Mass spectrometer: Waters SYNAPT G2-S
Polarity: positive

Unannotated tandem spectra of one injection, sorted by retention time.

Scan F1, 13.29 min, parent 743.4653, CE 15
312.1951 [46]
402.2358 [56]
566.7779 [61]
607.3875 [53]
652.7429 [61]
667.4163 [52]
675.4217 [58]
681.5675 [73]
696.8572 [59]
706.4179 [47]
723.8314 [48]
726.4507 [50]
727.5524 [80]
727.9060 [100]
729.4517 [47]
731.4496 [51]
735.6147 [45]
735.8255 [48]
736.9940 [48]
737.1569 [62]
738.7564 [70]
739.0146 [70]

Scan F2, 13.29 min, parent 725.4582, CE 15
449.4753 [40]
508.5959 [39]
525.1371 [47]
614.6156 [42]
630.8919 [33]
665.0860 [34]
675.4102 [38]
682.1691 [35]
684.9944 [61]
698.4180 [48]
708.0382 [58]
714.9254 [44]
715.4532 [40]
717.5503 [58]
719.4400 [84]
719.8430 [38]
720.2197 [46]
720.7797 [92]
723.8220 [45]
723.8463 [48]
723.8953 [77]
725.4600 [100]

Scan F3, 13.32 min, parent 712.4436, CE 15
485.8600 [49]
506.5665 [53]
646.3997 [56]
666.9076 [53]
669.1563 [57]
669.5714 [54]
679.7479 [83]
683.3878 [54]
683.6409 [64]
685.1201 [54]
692.7891 [66]
694.0099 [63]
698.0271 [62]
704.6792 [58]
704.7419 [68]
705.0454 [68]
705.5671 [52]
706.7924 [53]
707.0797 [61]
708.6812 [56]
709.7322 [81]
712.4485 [100]

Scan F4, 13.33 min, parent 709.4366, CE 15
461.7923 [59]
574.0541 [73]
601.4862 [80]
617.5350 [47]
640.9875 [75]
687.3263 [47]
687.8666 [71]
688.1455 [48]
688.9465 [65]
689.5393 [48]
692.2685 [50]
695.9862 [59]
696.6485 [90]
701.2544 [59]
701.4340 [46]
702.5458 [62]
703.8467 [54]
703.9742 [55]
704.1107 [100]
705.6351 [75]
706.0334 [58]
709.4452 [60]

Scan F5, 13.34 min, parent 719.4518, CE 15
242.9248 [21]
573.1799 [18]
661.1138 [18]
694.8776 [21]
696.4369 [21]
697.5497 [29]
699.1263 [22]
702.6267 [19]
706.2900 [19]
708.4359 [38]
709.5378 [36]
710.8963 [24]
710.9392 [19]
712.4545 [18]
712.8418 [20]
713.2480 [18]
713.9496 [22]
714.1566 [22]
714.6948 [39]
715.5367 [23]
719.4435 [100]
719.4589 [40]

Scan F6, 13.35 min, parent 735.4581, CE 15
106.9512 [28]
258.8979 [30]
589.7646 [29]
645.9367 [38]
681.2084 [29]
689.1176 [37]
700.0618 [35]
712.4081 [40]
713.9389 [28]
714.9376 [44]
715.7457 [34]
716.6404 [30]
720.6537 [29]
721.6162 [36]
723.2853 [45]
727.1259 [30]
729.1527 [46]
729.6621 [100]
729.9478 [28]
730.0246 [45]
730.4468 [48]
733.9055 [43]

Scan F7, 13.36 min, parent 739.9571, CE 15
387.0064 [52]
666.7936 [49]
689.4231 [64]
689.6597 [64]
691.5533 [58]
705.6978 [72]
715.1516 [85]
717.2171 [65]
720.7751 [61]
721.8041 [51]
725.5789 [100]
725.8442 [67]
725.8854 [63]
728.9147 [57]
731.1510 [56]
731.6029 [50]
732.4595 [82]
733.2274 [74]
733.4550 [93]
735.1375 [71]
735.5726 [82]
738.1343 [64]

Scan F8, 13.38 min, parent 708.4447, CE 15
425.1121 [38]
492.4972 [31]
614.0034 [34]
635.3945 [33]
681.8090 [36]
686.8600 [33]
687.8777 [31]
689.4285 [42]
694.7593 [43]
698.2852 [34]
698.5776 [40]
698.9365 [47]
699.3149 [38]
700.4212 [32]
700.9855 [46]
701.2051 [56]
704.7625 [34]
704.9011 [31]
705.0235 [44]
705.7864 [37]
706.4609 [33]
708.4430 [100]

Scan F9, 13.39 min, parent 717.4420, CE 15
158.9639 [31]
242.9246 [55]
488.7986 [38]
646.0568 [31]
676.2023 [38]
688.4127 [37]
696.4193 [30]
697.7967 [33]
698.1511 [31]
698.5455 [29]
705.6026 [40]
706.4286 [53]
706.4424 [44]
706.8379 [100]
709.1985 [29]
709.4453 [75]
711.0404 [66]
711.0660 [41]
711.1007 [32]
712.3492 [37]
717.4333 [48]
717.4496 [83]

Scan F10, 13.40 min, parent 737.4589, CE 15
549.8422 [92]
705.6368 [86]
712.1901 [74]
715.5554 [65]
720.0051 [69]
722.5566 [66]
722.9487 [65]
723.8929 [71]
724.4538 [73]
725.6086 [62]
725.7950 [92]
728.0027 [86]
728.3680 [62]
728.7820 [64]
728.8439 [64]
732.0455 [65]
732.1277 [99]
732.9462 [100]
734.2531 [83]
735.8500 [77]
735.9161 [84]
737.4590 [90]

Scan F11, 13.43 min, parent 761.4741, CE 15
89.0595 [20]
133.0855 [18]
184.0737 [63]
563.3478 [14]
709.3014 [18]
710.9316 [20]
744.4581 [14]
747.2762 [20]
747.4612 [15]
753.2357 [22]
753.4747 [15]
753.5875 [20]
753.9672 [16]
754.9702 [20]
755.9692 [21]
756.4728 [18]
756.8083 [16]
761.4739 [100]

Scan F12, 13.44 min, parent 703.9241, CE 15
89.0598 [67]
90.9763 [35]
103.0759 [15]
133.0865 [30]
184.0727 [100]
199.0939 [14]
226.9520 [30]
257.1348 [16]
315.1792 [15]
359.2062 [28]
373.2126 [17]
403.2286 [17]
467.9186 [14]
519.3179 [20]
541.3276 [19]
639.3875 [16]
651.3961 [15]
697.8289 [17]
698.1630 [17]
698.6272 [18]
699.4108 [14]
703.9216 [33]

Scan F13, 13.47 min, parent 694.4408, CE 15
152.0590 [50]
214.9160 [98]
221.0326 [52]
242.1181 [68]
248.1118 [62]
278.1404 [67]
495.2865 [66]
498.1848 [52]
506.0191 [50]
521.2989 [53]
537.8130 [53]
577.1192 [69]
580.3610 [86]
607.8897 [55]
615.7885 [84]
658.5921 [58]
671.3774 [73]
674.7820 [62]
678.2267 [100]
688.1779 [65]
689.1401 [54]
692.1364 [53]

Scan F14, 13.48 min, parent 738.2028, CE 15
84.9591 [56]
214.9156 [67]
405.7513 [51]
421.4603 [52]
516.8068 [52]
521.0189 [67]
527.6944 [56]
577.1070 [50]
577.9444 [50]
602.5424 [71]
617.2151 [56]
622.6699 [68]
646.4660 [56]
649.3502 [100]
651.7262 [64]
690.8197 [57]
694.8893 [94]
705.5320 [67]
725.2148 [95]
733.3763 [89]
734.3231 [57]
736.5990 [70]

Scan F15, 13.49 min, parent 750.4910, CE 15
70.0662 [51]
158.0906 [56]
189.8645 [46]
214.9162 [79]
217.7931 [49]
286.1922 [50]
535.3010 [73]
606.0866 [38]
626.2605 [41]
629.7106 [77]
662.6614 [39]
684.9804 [46]
707.6453 [52]
722.0938 [47]
722.8254 [48]
725.9086 [65]
732.7261 [42]
738.7921 [63]
741.2813 [100]
745.6553 [52]
746.4062 [45]
748.3458 [41]

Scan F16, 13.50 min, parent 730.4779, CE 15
86.0932 [100]
178.9829 [62]
184.0714 [44]
362.2057 [33]
368.6653 [37]
397.1671 [34]
410.4079 [33]
418.7467 [58]
452.8420 [37]
508.2733 [33]
514.2889 [47]
635.4012 [51]
664.5661 [33]
677.9880 [42]
706.5888 [38]
707.0285 [43]
711.2073 [49]
711.9172 [40]
715.0908 [65]
720.8353 [42]
724.0668 [40]
725.3822 [46]

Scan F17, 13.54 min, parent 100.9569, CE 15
53.7806 [52]
77.3171 [73]
81.7705 [90]
89.9374 [100]
98.6911 [52]
98.8519 [59]

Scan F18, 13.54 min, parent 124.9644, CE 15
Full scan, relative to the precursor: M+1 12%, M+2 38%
111.5071 [100]

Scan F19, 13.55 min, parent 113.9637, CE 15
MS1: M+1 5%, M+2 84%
70.2527 [100]
103.0035 [97]

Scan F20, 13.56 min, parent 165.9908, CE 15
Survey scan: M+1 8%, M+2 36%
59.0449 [31]
67.9361 [25]
68.9429 [40]
83.9302 [19]
84.0198 [62]
84.1043 [31]
84.9354 [26]
84.9598 [100]
85.9459 [35]
93.0562 [23]
96.9384 [25]
98.9598 [35]
108.9623 [24]
125.9527 [57]
125.9641 [36]
125.9718 [20]
149.9929 [40]
150.0566 [56]

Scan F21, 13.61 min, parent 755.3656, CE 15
56.0369 [76]
67.0826 [54]
134.8934 [62]
146.9463 [100]
150.1829 [82]
184.0722 [38]
224.9048 [38]
232.8853 [46]
254.9398 [55]
257.2167 [38]
324.8359 [46]
356.4228 [62]
461.5495 [37]
607.3144 [47]
631.8650 [65]
637.7832 [35]
649.8139 [44]
691.7770 [61]
705.6606 [38]
722.7349 [42]
734.1873 [43]
748.5881 [75]

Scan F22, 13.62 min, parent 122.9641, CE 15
50.7972 [4]
54.0721 [13]
62.7168 [4]
79.2381 [100]
84.9380 [3]

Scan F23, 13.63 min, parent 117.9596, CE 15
114.0906 [100]

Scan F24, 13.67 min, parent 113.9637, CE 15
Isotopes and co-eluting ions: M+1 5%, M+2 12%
58.9794 [13]
59.0550 [12]
76.0368 [64]
79.0003 [27]
105.0044 [11]
111.0407 [100]

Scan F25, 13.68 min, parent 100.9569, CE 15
54.0556 [94]
95.4842 [100]

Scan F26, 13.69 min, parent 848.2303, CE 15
120.0828 [52]
172.1547 [34]
419.6796 [32]
447.1990 [32]
479.9352 [28]
515.9854 [56]
536.7630 [39]
590.4939 [29]
597.2606 [40]
653.3412 [30]
656.6097 [62]
660.8090 [41]
664.7569 [41]
674.6931 [62]
675.0825 [48]
691.1911 [51]
724.5454 [36]
749.9299 [41]
808.1564 [43]
814.0428 [31]
837.1348 [100]
840.7986 [68]

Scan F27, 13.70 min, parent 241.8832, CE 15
72.9359 [100]
90.0452 [73]
97.9686 [56]
112.8970 [33]
116.9331 [67]
116.9588 [49]
117.9203 [51]
117.9723 [37]
124.0836 [53]
130.9652 [35]
137.9661 [45]
138.8790 [33]
140.8772 [47]
154.9994 [37]
171.9297 [49]
172.8622 [35]
183.9124 [35]
184.8810 [35]
193.8941 [61]
196.8627 [76]
206.1336 [86]
208.1104 [67]

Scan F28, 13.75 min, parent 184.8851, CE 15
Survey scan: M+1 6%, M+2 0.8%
81.9501 [100]
83.9389 [72]
92.9486 [70]
98.9608 [55]
100.9572 [97]
116.9729 [84]
145.9135 [42]
145.9808 [73]
146.9003 [45]

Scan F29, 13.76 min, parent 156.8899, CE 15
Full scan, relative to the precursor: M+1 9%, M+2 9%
72.9377 [100]
100.9589 [77]
116.0599 [50]
117.9583 [45]
131.0857 [40]
138.0052 [52]

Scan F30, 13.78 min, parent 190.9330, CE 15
70.9422 [50]
81.0081 [88]
88.9617 [53]
105.0603 [65]
107.0503 [84]
107.9064 [100]
107.9295 [53]
108.9258 [56]
111.9695 [84]
126.9660 [44]
130.9639 [47]
132.9036 [56]
133.0157 [69]
135.0395 [95]
135.0449 [97]
135.9281 [47]
172.9359 [47]
174.9863 [72]
175.9212 [72]

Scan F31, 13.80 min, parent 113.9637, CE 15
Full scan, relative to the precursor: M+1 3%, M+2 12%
59.9383 [45]
61.0052 [40]
61.9686 [62]
63.0438 [100]
74.0544 [32]
74.9228 [87]
89.0424 [45]
104.9570 [89]
113.9654 [32]

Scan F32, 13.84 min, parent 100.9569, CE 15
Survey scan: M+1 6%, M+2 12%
59.6139 [100]

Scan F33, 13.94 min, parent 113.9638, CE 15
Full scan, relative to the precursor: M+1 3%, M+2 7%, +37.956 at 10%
62.0272 [55]
82.0176 [100]
92.1205 [93]
102.0911 [69]
111.0536 [95]

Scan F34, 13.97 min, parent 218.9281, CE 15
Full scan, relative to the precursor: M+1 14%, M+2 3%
118.9213 [14]
120.9515 [5]
128.9066 [6]
132.9024 [8]
132.9070 [6]
133.9134 [18]
134.9744 [4]
136.9297 [24]
138.9614 [7]
140.9591 [7]
150.0398 [10]
151.9180 [6]
160.9377 [5]
167.9308 [21]
181.8605 [100]
187.0138 [7]
196.8835 [8]
201.8543 [5]
203.0871 [6]
204.0846 [6]
209.8755 [6]
216.0833 [7]

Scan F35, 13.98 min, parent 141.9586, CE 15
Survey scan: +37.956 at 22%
141.0716 [100]

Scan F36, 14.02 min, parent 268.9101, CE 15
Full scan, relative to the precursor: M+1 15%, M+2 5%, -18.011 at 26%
81.9505 [10]
116.9445 [12]
128.8723 [22]
136.9924 [13]
139.8646 [22]
142.8115 [100]
148.9220 [17]
154.0302 [10]
154.8804 [14]
155.8574 [26]
155.8628 [19]
160.8795 [11]
167.8617 [10]
167.9132 [10]
172.8617 [15]
182.9355 [12]
191.9267 [13]
195.8663 [11]
196.8762 [22]
202.8331 [52]
202.9526 [11]
203.8930 [10]

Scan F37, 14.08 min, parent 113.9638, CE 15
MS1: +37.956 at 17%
58.9895 [14]
85.1128 [100]
88.0836 [19]
96.0099 [13]
109.0102 [12]
109.8563 [19]
111.9117 [33]

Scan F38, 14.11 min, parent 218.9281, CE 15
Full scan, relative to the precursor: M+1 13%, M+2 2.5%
63.9472 [29]
72.9601 [50]
97.9319 [28]
111.8947 [70]
116.9342 [20]
116.9517 [15]
118.9190 [19]
120.9546 [15]
131.9173 [49]
132.9048 [24]
133.9093 [49]
136.9327 [100]
143.0635 [15]
143.0727 [48]
159.9559 [15]
167.9179 [19]
178.0791 [14]
178.9082 [22]
180.9841 [22]
182.9841 [17]
195.1730 [19]

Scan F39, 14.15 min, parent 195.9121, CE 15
72.9358 [44]
72.9396 [28]
89.9395 [70]
96.9612 [38]
113.9421 [30]
113.9528 [44]
113.9645 [100]
115.9634 [37]
117.9331 [58]
120.9516 [62]
122.9593 [32]
136.0479 [54]
138.9649 [30]
140.8974 [72]
154.8984 [36]
167.9184 [34]
182.1946 [92]
187.0776 [36]
188.1963 [48]

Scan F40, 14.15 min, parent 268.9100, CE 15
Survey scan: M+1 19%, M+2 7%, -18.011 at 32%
86.9535 [16]
93.0922 [26]
132.9045 [38]
133.9118 [45]
139.8668 [33]
140.0068 [21]
144.8660 [27]
148.9265 [21]
151.8642 [21]
153.8665 [43]
156.1562 [24]
157.1572 [14]
167.9169 [15]
167.9301 [14]
179.8985 [21]
185.8798 [21]
192.8719 [27]
199.8715 [46]
208.9089 [47]
210.8806 [100]
225.7895 [22]
226.9106 [22]

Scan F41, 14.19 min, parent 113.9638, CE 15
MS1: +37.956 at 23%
56.9614 [33]
63.9447 [73]
81.0158 [100]
84.0586 [27]
89.0380 [30]
106.0662 [26]

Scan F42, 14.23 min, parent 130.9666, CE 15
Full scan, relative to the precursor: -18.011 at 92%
117.9567 [100]

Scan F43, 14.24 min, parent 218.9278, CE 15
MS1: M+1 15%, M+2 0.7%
96.9975 [34]
118.9220 [19]
120.9530 [58]
122.9498 [26]
130.9093 [26]
132.9023 [24]
134.9179 [27]
136.9215 [100]
140.8731 [54]
149.9072 [41]
150.9149 [36]
151.9195 [34]
169.9352 [43]
176.9786 [29]
180.0350 [34]
187.2312 [49]
204.0825 [27]

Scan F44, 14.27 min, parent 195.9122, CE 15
72.9355 [41]
75.0215 [67]
86.0753 [43]
89.9403 [63]
92.9678 [47]
98.8900 [40]
113.9645 [85]
116.9315 [45]
116.9466 [83]
120.9537 [60]
126.1260 [35]
133.0303 [70]
133.9069 [35]
135.9108 [42]
138.9640 [70]
140.9626 [48]
144.0480 [90]
146.8344 [37]
152.9813 [40]
161.8789 [48]
168.0571 [60]
185.8315 [100]

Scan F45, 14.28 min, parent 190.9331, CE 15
72.9611 [6]
88.9562 [12]
97.0869 [7]
111.9689 [10]
112.9550 [17]
132.9039 [100]
133.9044 [18]
135.0405 [5]
135.0461 [23]
149.9097 [13]
150.9160 [9]
150.9953 [19]
153.9140 [7]
166.9879 [12]

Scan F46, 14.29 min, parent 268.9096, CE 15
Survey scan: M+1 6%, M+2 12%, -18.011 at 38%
65.0987 [24]
129.9839 [21]
134.1777 [33]
138.8635 [25]
141.8737 [51]
149.9055 [30]
155.8547 [22]
155.8617 [37]
167.9159 [34]
168.9281 [26]
172.8649 [36]
187.9085 [23]
192.8711 [57]
192.8991 [61]
202.1413 [28]
209.8766 [31]
210.8799 [100]
210.8875 [29]
211.8132 [43]
212.8694 [28]
228.8937 [28]
266.7964 [29]

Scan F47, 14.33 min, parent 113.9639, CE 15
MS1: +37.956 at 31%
53.7178 [36]
54.7382 [100]
56.8688 [27]
57.1608 [34]
60.6306 [30]
65.7335 [28]
79.1806 [31]
79.3557 [51]
81.9574 [20]
90.9822 [21]
94.5082 [26]
95.3429 [70]
98.8184 [50]
105.7243 [31]

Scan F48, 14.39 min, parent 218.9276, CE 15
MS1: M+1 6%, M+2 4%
85.0911 [73]
96.9631 [47]
116.0634 [32]
118.9216 [100]
120.9495 [50]
121.9496 [32]
133.9142 [70]
142.0625 [68]
142.0676 [42]
143.0741 [75]
145.1028 [57]
148.9213 [54]
150.9232 [48]
151.9246 [82]
167.9166 [39]
169.9323 [55]
176.8969 [66]
177.0482 [45]
217.0868 [66]

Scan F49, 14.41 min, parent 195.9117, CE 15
53.0545 [100]
53.9183 [62]
59.9670 [71]
72.9398 [45]
77.0126 [43]
77.0415 [79]
77.9852 [54]
93.0099 [54]
98.8679 [81]
102.8938 [83]
111.9739 [45]
117.9331 [45]
118.9273 [40]
120.9513 [62]
132.9031 [88]
133.9095 [80]
138.9608 [48]
139.9038 [64]
162.1182 [54]
175.0607 [76]
175.0867 [88]
180.0311 [57]

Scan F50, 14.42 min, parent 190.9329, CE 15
114.9521 [8]
132.9056 [100]
135.8997 [7]
135.9048 [7]
150.9106 [7]
153.9099 [9]
172.7947 [12]
176.1433 [8]

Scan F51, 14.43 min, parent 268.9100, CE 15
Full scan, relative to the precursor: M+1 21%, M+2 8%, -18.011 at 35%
72.9387 [30]
114.9722 [54]
132.9041 [81]
148.9258 [26]
149.9092 [44]
151.0788 [27]
161.8678 [39]
167.9239 [59]
172.8591 [45]
172.9398 [45]
180.9193 [36]
192.8722 [55]
201.0087 [35]
205.9022 [51]
206.8323 [36]
210.8785 [100]
212.8697 [58]
228.8837 [25]
228.8912 [52]
235.1689 [31]
244.8691 [39]
265.7677 [34]

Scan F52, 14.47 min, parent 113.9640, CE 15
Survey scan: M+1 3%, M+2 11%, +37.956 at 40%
50.9926 [100]
59.9619 [60]
70.0052 [88]
109.9065 [67]

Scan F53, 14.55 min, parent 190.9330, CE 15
54.0162 [44]
102.9282 [19]
112.0658 [19]
121.9106 [19]
132.9040 [54]
135.0408 [19]
141.9564 [39]
143.9388 [40]
147.0416 [22]
150.9150 [100]
168.1920 [19]
168.9224 [32]
171.8629 [45]
171.8894 [37]
173.9315 [48]
174.8303 [22]
175.0410 [73]
179.0457 [35]
180.8686 [25]

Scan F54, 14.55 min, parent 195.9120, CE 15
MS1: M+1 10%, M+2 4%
70.9560 [27]
72.9368 [47]
107.9495 [31]
112.9193 [34]
112.9758 [21]
114.9699 [21]
116.9255 [26]
118.9201 [50]
120.9536 [39]
127.9071 [36]
133.9107 [42]
136.9197 [21]
138.9516 [31]
138.9622 [21]
150.9100 [26]
151.9899 [100]
153.9244 [26]
160.1401 [39]
167.9012 [26]
171.0451 [28]
174.9705 [28]

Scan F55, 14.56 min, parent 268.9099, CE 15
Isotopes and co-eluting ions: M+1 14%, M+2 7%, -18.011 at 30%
109.9821 [43]
129.9834 [32]
132.9017 [69]
134.9902 [57]
138.1329 [50]
148.9267 [47]
151.1083 [32]
152.8405 [36]
153.0677 [31]
155.8577 [41]
155.8624 [34]
156.8615 [31]
167.9218 [58]
192.8709 [100]
194.9067 [46]
196.8534 [53]
198.9219 [69]
203.8255 [38]
210.8777 [83]
218.9228 [39]
255.9771 [35]
264.7985 [67]

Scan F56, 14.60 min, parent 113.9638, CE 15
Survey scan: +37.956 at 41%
50.2743 [40]
55.2292 [57]
56.6310 [100]
59.1938 [29]
67.3529 [29]
67.5551 [35]
70.8271 [40]
78.9699 [33]
80.1305 [36]
80.5827 [37]
81.9109 [58]
82.5926 [28]
86.2926 [29]
91.5633 [63]
104.2225 [40]
105.6271 [31]
106.3102 [92]
111.5440 [29]

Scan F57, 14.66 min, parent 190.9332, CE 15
55.9347 [33]
56.9342 [38]
71.9796 [25]
88.9720 [22]
108.0517 [27]
119.9007 [24]
129.8337 [33]
131.8963 [20]
132.9032 [40]
133.9025 [23]
133.9068 [73]
134.9423 [19]
135.0463 [100]
135.9502 [41]
150.9120 [47]
152.9022 [22]
168.0061 [33]
170.9980 [18]
175.0023 [23]
175.9735 [25]
179.8154 [22]
180.1586 [38]

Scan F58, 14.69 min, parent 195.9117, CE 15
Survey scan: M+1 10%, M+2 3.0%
57.0220 [22]
113.9645 [37]
116.9233 [27]
117.9289 [27]
120.9554 [100]
136.0399 [20]

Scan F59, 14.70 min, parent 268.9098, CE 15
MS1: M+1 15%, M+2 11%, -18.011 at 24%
113.9649 [16]
121.9580 [29]
128.0618 [24]
132.9055 [47]
140.8727 [22]
141.8799 [17]
150.9146 [14]
158.8895 [14]
164.0829 [16]
166.9327 [32]
168.9223 [33]
173.8732 [36]
177.8668 [19]
177.9302 [40]
183.9302 [26]
191.0704 [23]
192.8781 [28]
210.8813 [100]
217.8183 [19]
220.8284 [34]
226.8760 [40]
230.8763 [37]

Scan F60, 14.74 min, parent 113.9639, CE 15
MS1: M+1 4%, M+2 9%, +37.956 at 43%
78.0087 [93]
87.0839 [100]
99.9811 [52]
103.0333 [86]

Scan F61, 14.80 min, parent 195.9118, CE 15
52.0049 [35]
72.9803 [29]
76.0956 [78]
98.9358 [34]
103.9949 [46]
111.9297 [29]
113.9670 [29]
116.9066 [28]
120.9537 [25]
128.9064 [30]
137.9686 [34]
139.0977 [63]
142.0633 [23]
145.1116 [100]
153.9450 [34]
156.9595 [29]
162.0069 [32]
173.0313 [23]
184.9004 [32]
184.9103 [49]
186.1539 [51]
193.9303 [23]

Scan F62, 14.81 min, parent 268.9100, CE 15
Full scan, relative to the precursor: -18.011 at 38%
72.9358 [20]
104.9147 [44]
106.0369 [25]
128.0593 [20]
130.9042 [19]
130.9643 [31]
132.9032 [44]
160.8845 [21]
160.9216 [28]
185.8837 [17]
189.8736 [22]
189.9151 [17]
192.8690 [100]
195.8885 [18]
195.9086 [18]
197.8887 [24]
198.9323 [22]
209.9398 [31]
214.0096 [34]
215.7847 [25]
226.8809 [33]
239.8504 [25]

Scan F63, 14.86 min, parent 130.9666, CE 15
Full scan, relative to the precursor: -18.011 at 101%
114.9958 [100]
